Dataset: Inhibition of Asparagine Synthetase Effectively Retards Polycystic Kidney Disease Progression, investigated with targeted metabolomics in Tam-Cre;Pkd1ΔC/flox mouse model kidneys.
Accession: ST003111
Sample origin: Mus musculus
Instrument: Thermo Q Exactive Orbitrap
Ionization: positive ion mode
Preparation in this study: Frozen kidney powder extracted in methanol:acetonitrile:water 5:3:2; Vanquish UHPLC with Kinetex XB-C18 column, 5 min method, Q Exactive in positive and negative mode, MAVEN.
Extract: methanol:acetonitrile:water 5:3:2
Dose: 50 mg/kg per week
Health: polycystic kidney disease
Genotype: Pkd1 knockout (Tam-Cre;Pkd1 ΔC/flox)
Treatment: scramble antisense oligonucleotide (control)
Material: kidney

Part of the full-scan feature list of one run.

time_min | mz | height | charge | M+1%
2.00 | 335.199 | 7.5e4 | - | -
2.00 | 253.143 | 7.0e4 | - | -
2.00 | 382.295 | 9.7e5 | 1 | 24
2.00 | 346.310 | 4.3e5 | 1 | 28
2.00 | 200.237 | 3.6e5 | - | -
2.00 | 304.230 | 3.3e5 | - | -
2.00 | 440.314 | 3.2e5 | - | -
2.00 | 512.822 | 1.6e5 | - | -
2.00 | 432.764 | 1.6e5 | - | -
2.00 | 141.091 | 1.4e5 | - | -
2.00 | 526.314 | 1.2e5 | - | -
2.00 | 821.530 | 8.7e4 | - | -
2.00 | 814.688 | 8.2e4 | - | -
2.00 | 256.263 | 7.8e4 | - | -
2.00 | 782.616 | 6.8e4 | - | -
2.00 | 570.283 | 6.7e4 | - | -
2.00 | 133.530 | 6.6e4 | - | -
2.01 | 399.764 | 5.2e5 | 2 | 50
2.01 | 387.358 | 1.9e5 | - | -
2.01 | 212.237 | 1.7e5 | - | -
2.01 | 480.345 | 1.3e5 | - | -
2.01 | 258.279 | 1.1e5 | - | -
2.01 | 572.372 | 9.7e4 | - | -
2.01 | 293.196 | 8.2e4 | - | -
2.01 | 180.102 | 2.5e5 | - | -
2.01 | 162.076 | 8.1e4 | - | -
2.02 | 280.263 | 1.1e6 | 1 | 19
2.02 | 186.131 | 3.9e5 | - | -
2.02 | 459.488 | 2.2e5 | - | -
2.02 | 566.345 | 1.3e5 | - | -
2.02 | 675.544 | 1.1e5 | - | -
2.02 | 422.732 | 8.2e4 | - | -
2.02 | 624.351 | 7.2e4 | - | -
2.02 | 225.149 | 7.0e4 | - | -
2.02 | 258.170 | 6.9e4 | - | -
2.02 | 701.559 | 1.1e6 | - | -
2.02 | 343.787 | 1.1e6 | - | -
2.02 | 244.137 | 8.7e5 | 1 | 14
2.02 | 423.289 | 6.8e5 | 1 | 22
2.02 | 352.291 | 6.5e5 | - | -
